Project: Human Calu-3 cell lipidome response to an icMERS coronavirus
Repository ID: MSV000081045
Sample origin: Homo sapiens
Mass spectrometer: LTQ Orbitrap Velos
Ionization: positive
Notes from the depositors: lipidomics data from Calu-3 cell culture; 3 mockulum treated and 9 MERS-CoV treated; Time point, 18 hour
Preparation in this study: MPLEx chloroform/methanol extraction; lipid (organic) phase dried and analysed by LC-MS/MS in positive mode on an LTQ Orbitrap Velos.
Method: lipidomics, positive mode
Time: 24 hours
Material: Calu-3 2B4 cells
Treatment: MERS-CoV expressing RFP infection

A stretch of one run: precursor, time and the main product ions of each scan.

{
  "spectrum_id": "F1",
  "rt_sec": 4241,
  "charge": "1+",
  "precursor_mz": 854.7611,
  "msms": [[184.0595,6],[240.2245,6],[311.1753,4],[509.5316,36],[510.5478,52],[570.5784,5],[571.5526,17],[572.5534,32],[573.5318,17],[574.5795,14],[575.5480,6],[576.5306,3],[597.6061,44],[598.5741,100],[599.5664,30],[600.5608,17],[601.6414,9],[610.5912,7],[626.6357,9],[627.5742,5],[837.7938,10],[838.8288,38]]
}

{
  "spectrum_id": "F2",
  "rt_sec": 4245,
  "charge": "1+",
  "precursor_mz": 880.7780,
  "msms": [[95.0851,7],[124.9999,5],[184.0728,100],[185.0763,12],[574.4893,8],[575.5021,11],[576.5050,26],[577.5126,21],[578.5215,20],[579.5244,9],[597.4810,14],[598.4888,32],[599.4947,18],[600.5034,25],[601.5128,14],[602.5224,20],[603.5268,13],[604.5421,6],[623.5004,10],[624.5027,35],[625.5077,21],[626.5165,5]]
}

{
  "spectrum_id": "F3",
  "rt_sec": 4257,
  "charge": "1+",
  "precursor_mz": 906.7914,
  "msms": [[184.0097,3],[355.2892,4],[561.5690,16],[573.5265,25],[574.5596,12],[585.5510,4],[599.5561,24],[600.6027,10],[621.6255,16],[622.5787,9],[623.5621,62],[624.5682,14],[625.5489,11],[627.6154,6],[628.5935,4],[649.5956,100],[650.5881,49],[651.6177,7],[677.7220,5],[678.6710,3],[889.0242,6],[889.8599,29]]
}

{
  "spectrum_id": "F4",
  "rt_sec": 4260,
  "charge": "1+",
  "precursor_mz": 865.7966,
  "msms": [[313.2690,20],[535.5878,100],[563.6149,18],[564.6130,58],[565.6013,89],[566.5931,69],[577.6235,20],[578.6181,52],[579.6419,70],[580.6323,54],[590.6805,33],[591.6383,64],[592.6115,61],[593.6326,17],[594.6425,14],[605.6436,16],[606.6408,15],[611.5974,49],[623.6102,22],[625.6277,17],[847.8480,19],[848.8341,54]]
}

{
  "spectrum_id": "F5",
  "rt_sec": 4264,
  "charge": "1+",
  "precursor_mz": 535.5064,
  "msms": [[121.1592,22],[135.1230,24],[137.0768,21],[141.0976,23],[149.0687,19],[151.0970,21],[169.1772,21],[177.1501,20],[219.2073,23],[225.1987,29],[237.2341,40],[263.2861,19],[281.2367,100],[289.3157,50],[295.2570,25],[307.3211,97],[461.4517,28],[481.6624,90],[503.3882,21],[517.4998,98],[519.3016,42],[526.9576,19]]
}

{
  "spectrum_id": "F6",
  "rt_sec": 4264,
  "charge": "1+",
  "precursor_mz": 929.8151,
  "msms": [[578.6844,9],[579.6533,15],[580.6593,12],[581.7936,5],[601.6624,8],[605.6583,5],[606.6785,6],[607.6956,7],[608.7181,5],[626.6306,5],[627.7350,9],[628.6713,13],[629.6896,12],[630.7601,9],[645.6278,9],[646.7072,4],[654.6467,6],[655.7179,14],[656.7050,13],[673.6826,8],[911.8021,9],[912.9290,100]]
}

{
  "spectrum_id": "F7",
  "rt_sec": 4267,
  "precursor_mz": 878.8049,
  "msms": [[550.5948,3],[551.5782,2],[577.6851,36],[578.6393,97],[579.5898,100],[603.6436,12],[604.6329,41],[605.6211,45],[819.7749,3],[860.8185,4],[861.8605,30]]
}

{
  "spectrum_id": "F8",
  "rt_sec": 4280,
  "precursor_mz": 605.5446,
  "msms": [[135.0568,10],[137.0653,5],[149.0721,9],[151.0960,7],[163.0868,4],[165.1126,5],[247.2601,24],[248.2613,15],[249.2615,4],[265.2711,100],[266.2582,68],[267.2650,20],[293.3084,7],[321.3153,25],[322.3118,21],[323.3915,6],[339.3261,13],[340.3342,18],[341.3491,11],[530.6137,21],[531.6328,14],[548.6420,7]]
}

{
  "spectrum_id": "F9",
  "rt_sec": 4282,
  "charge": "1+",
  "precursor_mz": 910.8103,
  "msms": [[99.0830,34],[100.9162,26],[118.1028,27],[184.0727,54],[323.8533,25],[352.0305,30],[415.7164,26],[484.4931,29],[499.9946,26],[553.2585,26],[577.4676,28],[605.5411,100],[606.5472,42],[626.5234,87],[627.5195,59]]
}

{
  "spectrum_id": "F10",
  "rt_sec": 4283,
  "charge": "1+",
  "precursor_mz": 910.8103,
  "msms": [[287.1775,3],[311.2749,4],[312.2197,4],[313.3016,4],[563.6008,35],[564.6256,100],[565.5973,81],[579.6928,4],[605.6643,3],[610.6200,10],[611.6177,12],[625.5944,11],[626.5959,29],[627.6318,28],[628.5815,5],[650.5220,4],[651.6199,10],[652.5887,29],[653.6169,40],[891.8786,4],[893.0846,11],[893.8589,84]]
}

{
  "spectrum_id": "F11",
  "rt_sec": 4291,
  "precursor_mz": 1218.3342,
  "msms": [[608.8521,60],[609.7197,100],[610.6284,33]]
}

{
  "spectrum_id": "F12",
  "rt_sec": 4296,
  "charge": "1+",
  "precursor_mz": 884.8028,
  "msms": [[537.5737,25],[538.5591,44],[563.5887,2],[564.5950,4],[601.5876,5],[602.6196,3],[611.5807,8],[612.5863,21],[625.5874,3],[626.5572,7],[628.5646,4],[629.5471,2],[868.1434,13],[868.8398,100]]
}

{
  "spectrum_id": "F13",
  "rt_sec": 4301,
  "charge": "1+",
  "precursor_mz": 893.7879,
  "msms": [[313.2656,15],[369.3140,5],[563.6548,100],[577.5722,4],[578.6731,4],[579.6440,6],[580.6661,4],[591.6413,8],[592.6803,13],[593.6790,18],[594.6553,11],[605.6724,7],[606.7389,7],[607.6834,5],[611.6649,47],[619.6677,5],[620.6962,5],[637.6942,6],[651.6330,26],[653.6743,16],[875.9229,8],[876.9157,8]]
}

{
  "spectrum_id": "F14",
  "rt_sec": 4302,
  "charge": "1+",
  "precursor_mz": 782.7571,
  "msms": [[143.8873,3],[146.9813,22],[184.0728,100],[215.9692,4],[283.3060,3],[318.7447,4],[577.5153,14],[599.5008,17],[680.1357,4],[761.1033,4]]
}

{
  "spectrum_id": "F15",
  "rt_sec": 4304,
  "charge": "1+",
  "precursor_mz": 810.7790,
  "msms": [[95.8609,7],[131.9088,6],[184.0729,100],[256.9399,5],[312.8702,6],[341.7385,6],[358.0868,6],[410.9450,6],[509.4342,6],[527.4686,5],[537.4827,20],[546.6188,5],[551.5030,12],[778.2390,6]]
}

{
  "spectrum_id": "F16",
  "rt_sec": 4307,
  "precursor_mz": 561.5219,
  "msms": [[120.9939,9],[122.9943,9],[125.0372,7],[135.0303,15],[137.0080,9],[149.0318,9],[151.0271,8],[163.0891,7],[165.0592,7],[177.0986,9],[179.0739,6],[191.1113,9],[193.0969,6],[205.1617,8],[219.1744,10],[237.1878,9],[279.2541,8],[289.2497,36],[295.2389,9],[305.3380,13],[307.2991,76],[543.5684,100]]
}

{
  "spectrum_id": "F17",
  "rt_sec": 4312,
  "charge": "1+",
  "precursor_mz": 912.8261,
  "msms": [[287.1864,18],[288.1699,8],[564.5538,11],[565.5442,11],[600.5317,6],[601.5322,9],[607.6064,8],[608.5717,11],[613.5931,6],[625.5734,5],[626.5748,14],[627.5833,38],[628.5695,47],[629.5847,39],[630.6802,7],[654.5988,16],[655.6677,26],[656.6530,7],[894.0120,7],[894.9064,17],[895.8484,42],[912.8339,100]]
}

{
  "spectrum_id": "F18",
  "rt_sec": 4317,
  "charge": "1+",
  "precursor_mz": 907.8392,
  "msms": [[577.6115,5],[578.6022,14],[579.5947,19],[580.6052,12],[603.6601,7],[604.6525,28],[605.6443,63],[606.6338,98],[607.6246,100],[608.6238,75],[632.6518,5],[633.6451,13],[634.6514,13],[889.8477,5],[890.9246,30]]
}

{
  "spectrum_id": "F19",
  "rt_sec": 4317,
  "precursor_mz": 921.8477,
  "msms": [[577.6224,54],[578.7229,11],[579.7146,46],[591.6780,11],[592.6526,22],[593.6672,15],[605.6934,47],[619.6407,9],[621.6980,11],[622.7160,22],[633.8767,10],[637.8762,23],[639.7805,27],[665.7410,10],[809.8087,16],[861.6721,30],[863.7878,42],[865.9720,100],[887.0635,10],[902.9655,12],[904.0865,63],[905.0479,19]]
}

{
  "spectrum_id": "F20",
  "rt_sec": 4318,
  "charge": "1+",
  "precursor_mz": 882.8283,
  "msms": [[552.5922,3],[573.5513,5],[577.6050,9],[578.7048,4],[579.6169,16],[580.6031,14],[581.6833,15],[582.6177,11],[583.6038,8],[584.6569,3],[599.5523,100],[600.5878,5],[601.5793,66],[602.6024,4],[605.7272,8],[607.6864,4],[608.6226,10],[609.6633,7],[610.6327,4],[627.6014,89],[628.5876,6],[866.9470,3]]
}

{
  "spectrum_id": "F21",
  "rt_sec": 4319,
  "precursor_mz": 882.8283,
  "msms": [[551.6566,7],[552.6431,8],[553.6569,4],[554.6874,5],[555.6454,4],[577.7010,7],[578.6537,26],[579.6787,70],[580.6677,100],[581.6513,94],[582.6646,63],[583.6671,41],[599.6347,34],[601.6360,20],[605.6888,7],[606.6982,18],[607.6993,49],[608.6896,67],[609.6866,47],[627.6559,29],[864.9310,5],[865.9269,22]]
}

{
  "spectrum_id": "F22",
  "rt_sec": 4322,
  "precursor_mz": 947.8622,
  "msms": [[577.7402,23],[602.6730,10],[603.6769,44],[605.6647,100],[607.5806,13],[615.8271,11],[617.8150,11],[618.7665,17],[619.7881,13],[631.6852,20],[636.7274,10],[642.5741,11],[648.7789,21],[663.6587,22],[664.7727,23],[665.7017,13],[678.6774,10],[887.9949,47],[891.8183,14],[929.0737,21],[930.0777,43],[931.0352,28]]
}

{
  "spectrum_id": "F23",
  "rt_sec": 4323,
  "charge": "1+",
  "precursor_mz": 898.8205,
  "msms": [[95.0849,5],[109.1002,3],[119.0860,2],[121.1012,2],[124.9999,4],[147.1162,2],[184.0729,100],[264.2673,5],[577.5179,5],[592.5291,2],[594.5550,2],[605.5493,2],[614.5212,2],[625.5172,5],[627.5322,3],[832.2451,2]]
}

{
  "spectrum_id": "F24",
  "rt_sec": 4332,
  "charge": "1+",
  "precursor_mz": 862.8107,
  "msms": [[184.0734,65],[232.1214,34],[350.9925,33],[381.1423,30],[538.5908,34],[563.5013,95],[577.5184,100],[588.9897,27],[589.5189,64],[594.6501,73],[630.5177,29],[690.9030,30],[789.1355,29],[846.6778,38]]
}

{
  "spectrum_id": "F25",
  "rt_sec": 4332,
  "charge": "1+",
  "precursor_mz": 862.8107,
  "msms": [[240.2399,17],[241.2473,14],[538.8354,4],[549.6078,4],[561.5946,4],[563.7033,49],[565.7075,3],[576.7751,5],[577.6573,40],[578.6539,28],[579.6392,27],[580.6586,4],[589.6186,57],[591.6331,6],[594.8281,7],[603.6500,25],[604.6479,69],[605.6505,100],[606.7183,6],[844.3757,5],[845.1591,11],[845.9836,35]]
}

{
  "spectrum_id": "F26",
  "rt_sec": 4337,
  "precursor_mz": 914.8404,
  "msms": [[564.6514,2],[565.6331,9],[566.6216,23],[567.6324,21],[612.6418,6],[613.6130,6],[626.6378,2],[629.6035,2],[630.6664,2],[640.6543,5],[641.6570,7],[654.6354,2],[655.6269,3],[897.8242,100]]
}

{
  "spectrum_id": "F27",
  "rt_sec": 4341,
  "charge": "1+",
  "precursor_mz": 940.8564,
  "msms": [[315.2344,4],[591.8019,10],[592.6542,32],[593.6187,28],[607.5860,4],[608.6125,2],[612.7031,2],[613.6705,2],[639.6285,3],[640.6438,9],[641.5965,11],[652.6862,2],[653.7361,5],[655.6369,8],[656.6278,4],[922.0664,4],[923.2208,12],[923.8946,100]]
}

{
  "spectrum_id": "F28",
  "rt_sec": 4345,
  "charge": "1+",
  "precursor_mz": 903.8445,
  "msms": [[578.5094,4],[579.5614,2],[580.5518,2],[600.9497,2],[601.7101,3],[602.6493,9],[603.6003,52],[604.6009,100],[605.6813,4],[606.6897,6],[630.6819,6],[632.6314,4],[869.0919,2],[885.9296,8],[886.9155,31]]
}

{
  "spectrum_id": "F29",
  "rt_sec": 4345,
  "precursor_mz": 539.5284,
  "msms": [[281.3282,2],[300.3241,88],[301.3324,100],[522.3408,2]]
}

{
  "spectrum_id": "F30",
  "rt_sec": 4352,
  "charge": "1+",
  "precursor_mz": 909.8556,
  "msms": [[553.6935,3],[577.6597,3],[578.6570,9],[579.6823,18],[580.6772,16],[581.7385,11],[582.6827,8],[605.7576,12],[606.7115,54],[607.7120,100],[608.7037,89],[609.6949,35],[610.7047,24],[634.7479,8],[635.7161,21],[636.7256,15],[891.8834,3],[892.9614,14]]
}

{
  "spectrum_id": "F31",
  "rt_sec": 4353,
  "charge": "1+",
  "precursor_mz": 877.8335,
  "msms": [[575.5753,3],[576.5824,8],[577.5682,50],[578.5607,100],[579.8106,3],[580.6808,3],[603.5940,21],[604.5856,42],[605.6768,2],[606.6317,7],[859.8622,4],[860.8431,25]]
}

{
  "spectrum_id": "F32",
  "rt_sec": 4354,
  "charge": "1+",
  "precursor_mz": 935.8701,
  "msms": [[550.6188,6],[551.6264,6],[577.6719,8],[578.6320,22],[579.6124,35],[580.6318,16],[604.6799,18],[605.6936,43],[606.6790,61],[607.6775,68],[608.6840,41],[631.6833,8],[632.6878,34],[633.7034,74],[634.6960,96],[635.7128,100],[636.7111,63],[660.7294,17],[661.7332,37],[662.7375,27],[918.0560,18],[918.9641,48]]
}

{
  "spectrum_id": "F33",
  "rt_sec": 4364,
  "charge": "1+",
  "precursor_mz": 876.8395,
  "msms": [[549.6552,2],[563.5411,4],[575.5505,7],[577.5466,100],[579.6005,3],[591.6202,3],[603.6078,44],[605.5964,5],[859.1056,3],[859.8486,19]]
}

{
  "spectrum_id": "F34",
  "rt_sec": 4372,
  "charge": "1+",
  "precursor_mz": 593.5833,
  "msms": [[113.1313,9],[127.1243,7],[141.1272,15],[155.1142,16],[169.1801,19],[183.1815,18],[197.1815,11],[239.3011,10],[253.2875,24],[291.3654,24],[309.3502,100],[310.3547,8],[311.3356,9],[325.3756,20],[327.3522,14],[336.6607,8],[533.4359,12],[551.7184,10],[557.5710,8],[575.5969,66],[576.7408,34],[585.2471,29]]
}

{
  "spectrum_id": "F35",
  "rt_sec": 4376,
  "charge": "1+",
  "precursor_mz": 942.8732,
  "msms": [[593.6716,10],[594.7208,31],[595.7200,27],[620.7559,3],[621.8309,2],[640.6970,6],[641.7153,7],[643.7917,3],[655.6885,3],[668.7710,4],[669.7180,5],[924.3199,3],[925.9326,100],[926.6069,3]]
}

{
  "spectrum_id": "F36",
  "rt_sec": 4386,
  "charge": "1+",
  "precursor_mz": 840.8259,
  "msms": [[415.4232,12],[485.5526,10],[510.3194,14],[537.5817,20],[538.5231,15],[545.9614,24],[566.8289,20],[567.6160,21],[569.4697,12],[572.8483,18],[655.7346,11],[723.8311,12],[767.3577,12],[781.0364,32],[781.8509,28],[782.8326,28],[793.7855,12],[795.2051,11],[805.5057,26],[822.8705,100],[823.9237,23],[831.2546,9]]
}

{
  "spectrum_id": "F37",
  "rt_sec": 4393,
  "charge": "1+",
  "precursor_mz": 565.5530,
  "msms": [[141.1531,21],[155.1300,19],[169.1149,31],[183.1824,33],[197.1707,23],[253.3036,56],[281.2564,50],[291.3028,27],[297.2564,38],[309.3043,100],[547.6490,35],[548.5634,25]]
}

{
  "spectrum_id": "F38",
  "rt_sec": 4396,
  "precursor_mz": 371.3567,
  "msms": [[135.0472,44],[136.0400,44],[148.0432,38],[162.0902,68],[176.1138,39],[190.1142,48],[203.1089,38],[204.1550,52],[205.1593,40],[216.1455,43],[234.2098,58],[235.2008,46],[244.1670,100],[245.1930,81],[258.2141,57],[259.2076,81],[260.2397,53],[261.2480,64],[274.2734,39],[275.2988,50],[288.2798,48],[289.2808,69]]
}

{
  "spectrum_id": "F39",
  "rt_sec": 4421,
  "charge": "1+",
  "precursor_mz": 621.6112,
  "msms": [[155.1386,27],[169.1503,34],[183.1764,44],[197.1640,27],[211.1617,28],[225.1424,30],[239.2253,33],[281.3040,29],[307.2160,20],[309.3803,46],[323.3280,21],[337.4156,25],[338.3647,34],[346.4277,29],[347.4028,53],[363.3499,21],[365.3949,100],[375.4589,30],[563.6394,26],[565.2717,48],[603.4974,84],[604.6537,85]]
}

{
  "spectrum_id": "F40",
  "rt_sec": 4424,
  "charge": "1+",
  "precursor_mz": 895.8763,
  "msms": [[313.1592,12],[349.3170,9],[367.3765,15],[510.4490,17],[544.5939,9],[551.5688,11],[565.6352,20],[594.6888,11],[608.6480,9],[612.7512,11],[621.7440,13],[622.7092,30],[639.5507,17],[649.6575,10],[653.6792,9],[779.8256,13],[821.8707,9],[838.4414,8],[860.1143,11],[877.9203,100],[878.7653,67],[880.2603,9]]
}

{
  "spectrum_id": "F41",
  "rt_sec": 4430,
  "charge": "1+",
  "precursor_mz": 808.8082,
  "msms": [[95.0845,10],[146.9824,4],[184.0730,100],[203.1981,4],[271.9523,4],[311.2941,7],[339.3236,11],[357.0221,5],[367.3539,7],[369.7232,4],[397.4009,5],[423.4208,12],[451.4495,7],[463.7817,4],[474.6901,4],[479.4853,6],[488.0441,4],[507.5086,12],[537.4900,8],[738.9137,4]]
}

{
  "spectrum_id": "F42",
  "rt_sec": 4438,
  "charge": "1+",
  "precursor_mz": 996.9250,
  "msms": [[295.2868,3],[463.4633,3],[535.5741,3],[611.6520,4],[639.5810,4],[647.9222,9],[649.0239,5],[649.7493,39],[650.6371,3],[651.8050,10],[667.5727,5],[675.6778,7],[695.7012,6],[711.8041,3],[723.7061,10],[737.8768,8],[739.8314,4],[937.1830,3],[938.9622,4],[978.1718,3],[979.2501,50],[979.9673,100]]
}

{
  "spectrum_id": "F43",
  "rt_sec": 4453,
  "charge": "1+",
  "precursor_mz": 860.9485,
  "msms": [[129.0385,2],[184.0730,18],[190.1564,2],[228.0243,3],[344.2213,3],[364.0973,3],[370.3653,6],[417.3627,2],[465.3851,3],[498.5094,3],[557.8715,3],[606.6785,3],[638.0939,2],[659.9559,3],[670.7432,2],[670.8351,3],[726.2668,3],[767.7950,3],[860.9512,100]]
}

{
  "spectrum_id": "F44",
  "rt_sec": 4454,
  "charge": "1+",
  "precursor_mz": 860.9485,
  "msms": [[800.7150,3],[841.6852,3],[843.1413,30],[843.9635,100]]
}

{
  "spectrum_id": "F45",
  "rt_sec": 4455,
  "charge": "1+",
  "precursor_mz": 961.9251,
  "msms": [[577.6093,10],[578.7252,10],[604.5853,5],[605.7423,7],[606.7641,7],[634.7692,9],[647.7540,6],[648.7581,14],[659.7426,4],[660.7605,11],[661.7349,21],[662.7444,55],[673.8531,7],[674.7888,14],[676.8694,4],[687.7569,36],[688.7446,96],[690.7371,5],[702.5377,5],[926.9633,12],[943.6347,6],[944.9565,100]]
}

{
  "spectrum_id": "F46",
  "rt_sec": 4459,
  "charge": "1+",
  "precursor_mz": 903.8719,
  "msms": [[547.5847,5],[551.7194,12],[576.7221,7],[577.6140,5],[578.7076,6],[579.6741,5],[601.6799,5],[603.5582,71],[604.5823,100],[619.6744,7],[621.7415,9],[630.7384,9],[647.7121,91],[666.7988,10],[667.9450,15],[675.8143,7],[843.7534,8],[844.6228,5],[845.7528,5],[886.0000,15],[886.9526,53],[887.6459,7]]
}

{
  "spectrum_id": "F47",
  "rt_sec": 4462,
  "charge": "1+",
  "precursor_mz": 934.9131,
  "msms": [[90.8710,23],[95.0852,27],[114.8982,24],[149.0934,21],[184.0733,56],[194.8257,21],[201.1269,100],[220.9276,20],[229.0840,23],[289.8029,21],[400.0239,21],[404.8560,20],[451.8049,24],[485.2815,22],[523.7215,27],[530.6226,32],[606.3901,21],[626.6036,22],[634.5783,33],[650.2220,21],[662.6220,29],[696.2046,23]]
}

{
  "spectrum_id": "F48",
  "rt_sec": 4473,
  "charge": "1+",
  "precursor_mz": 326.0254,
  "msms": [[86.0451,4],[111.0577,4],[127.9783,4],[140.9937,3],[179.0514,4],[197.0985,3],[212.9938,3],[232.2705,3],[250.9269,18],[252.1581,10],[253.9885,4],[265.9598,100],[266.9463,78],[268.2143,7],[279.2859,4],[280.1792,7],[284.2948,11],[290.3307,9],[291.2465,11],[298.2494,4],[308.1934,71],[309.2982,17]]
}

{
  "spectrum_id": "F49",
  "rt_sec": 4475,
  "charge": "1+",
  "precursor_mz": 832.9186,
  "msms": [[183.9987,89],[185.0287,22],[267.1295,12],[268.0455,7],[280.9634,12],[282.1623,7],[355.1095,97],[356.1374,40],[370.3905,7],[429.0527,12],[503.5442,6],[533.6743,7],[561.7091,15],[614.4828,7],[772.8627,7],[773.6935,14],[775.0870,11],[787.9390,6],[801.0793,11],[814.9578,81],[815.9558,100],[817.0209,8]]
}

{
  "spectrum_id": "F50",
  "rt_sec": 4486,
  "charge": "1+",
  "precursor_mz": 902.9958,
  "msms": [[211.1261,3],[239.2211,2],[601.7202,3],[603.7217,30],[665.9471,4],[666.8820,5],[843.8866,5],[844.8148,3],[884.2380,3],[884.9583,11],[886.0273,100]]
}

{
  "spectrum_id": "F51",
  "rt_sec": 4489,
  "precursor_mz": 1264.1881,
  "msms": [[413.4585,13],[423.4295,18],[435.4235,12],[476.4942,14],[625.6346,10],[753.8860,15],[798.8522,11],[850.7502,13],[926.9561,13],[943.0066,12],[954.9081,11],[1023.1884,19],[1037.2139,9],[1095.7881,10],[1157.4082,13],[1167.1415,10],[1190.2168,17],[1203.4769,11],[1204.2665,28],[1206.4657,12],[1246.3434,100],[1247.3263,49]]
}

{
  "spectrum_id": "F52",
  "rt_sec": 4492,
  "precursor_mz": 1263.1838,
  "msms": [[325.3747,12],[374.6750,9],[407.4155,18],[531.6356,9],[545.5940,12],[627.4009,8],[652.7857,24],[680.7380,18],[739.8448,8],[756.6778,9],[817.8369,13],[898.6791,16],[1119.3563,20],[1136.4272,18],[1147.0155,14],[1205.3903,9],[1209.2839,17],[1210.6047,19],[1228.6119,14],[1245.4896,100],[1246.3619,49],[1253.8054,27]]
}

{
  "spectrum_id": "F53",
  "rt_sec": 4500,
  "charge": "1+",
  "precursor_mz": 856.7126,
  "msms": [[183.9524,100],[573.6323,2],[574.5869,4],[592.5953,2],[674.9197,2],[796.9656,6],[797.8860,3],[838.2694,6],[838.9504,13]]
}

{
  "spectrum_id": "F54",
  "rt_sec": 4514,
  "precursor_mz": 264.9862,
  "msms": [[95.0850,4],[97.1009,4],[109.1006,4],[111.1164,3],[121.1007,4],[135.1164,4],[149.1322,3],[221.9924,8],[222.9763,100],[223.9776,87],[224.9784,45],[247.2417,10],[264.9860,49]]
}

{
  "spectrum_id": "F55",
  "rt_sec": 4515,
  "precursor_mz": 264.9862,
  "msms": [[97.0275,5],[109.0607,3],[111.1111,5],[122.9905,6],[135.1410,7],[137.1053,7],[149.0664,6],[151.1171,7],[153.0867,3],[163.1543,5],[165.1270,4],[173.1649,3],[177.1776,7],[191.1911,4],[205.1211,4],[206.1621,3],[219.1846,3],[223.1345,5],[229.2606,3],[237.1379,4],[247.2208,100],[248.2117,6]]
}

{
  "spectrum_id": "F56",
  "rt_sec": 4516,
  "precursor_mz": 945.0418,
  "msms": [[211.2682,3],[253.1492,2],[323.3834,3],[491.5854,2],[545.1090,2],[603.8480,2],[636.9157,3],[661.7278,2],[669.6943,2],[776.9781,3],[782.6553,4],[814.5378,3],[884.8140,3],[885.8441,3],[886.8658,4],[887.6972,5],[913.4665,2],[926.4899,15],[927.3813,28],[928.0638,100],[936.2331,4]]
}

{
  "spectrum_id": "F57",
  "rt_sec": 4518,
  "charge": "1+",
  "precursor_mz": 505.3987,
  "msms": [[181.0566,4],[274.0146,4],[284.1469,4],[302.3531,4],[319.3744,4],[371.1954,5],[375.1892,4],[414.8707,5],[416.4159,5],[417.3919,6],[427.3775,4],[445.4864,9],[446.5132,7],[447.3414,14],[459.5607,8],[469.4759,12],[470.2909,5],[485.5805,4],[487.5085,100],[488.4774,31],[497.0136,12],[497.6989,15]]
}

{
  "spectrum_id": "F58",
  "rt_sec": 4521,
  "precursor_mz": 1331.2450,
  "msms": [[283.1320,5],[339.4036,5],[379.3838,5],[393.3132,8],[415.4653,10],[559.5881,5],[611.7565,5],[613.8474,7],[631.9394,5],[681.8182,5],[683.8640,6],[694.8135,5],[713.6420,4],[850.1832,5],[885.8660,5],[897.9907,4],[962.8663,5],[986.1223,5],[1022.0665,11],[1158.2751,10],[1218.5577,6],[1314.4211,100]]
}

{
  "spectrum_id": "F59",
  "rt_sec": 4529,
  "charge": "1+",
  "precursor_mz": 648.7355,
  "msms": [[648.9462,100]]
}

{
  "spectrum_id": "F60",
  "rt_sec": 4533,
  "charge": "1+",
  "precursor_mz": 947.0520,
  "msms": [[182.9985,4],[577.5927,3],[589.5585,5],[591.6589,8],[619.8028,3],[624.7712,4],[645.6526,4],[647.7909,9],[673.8967,6],[701.6045,4],[783.2330,3],[822.6004,3],[855.7194,3],[864.9879,3],[886.9348,8],[887.8535,3],[889.0654,7],[893.8428,3],[928.0817,3],[928.8608,13],[930.0327,100],[931.1110,3]]
}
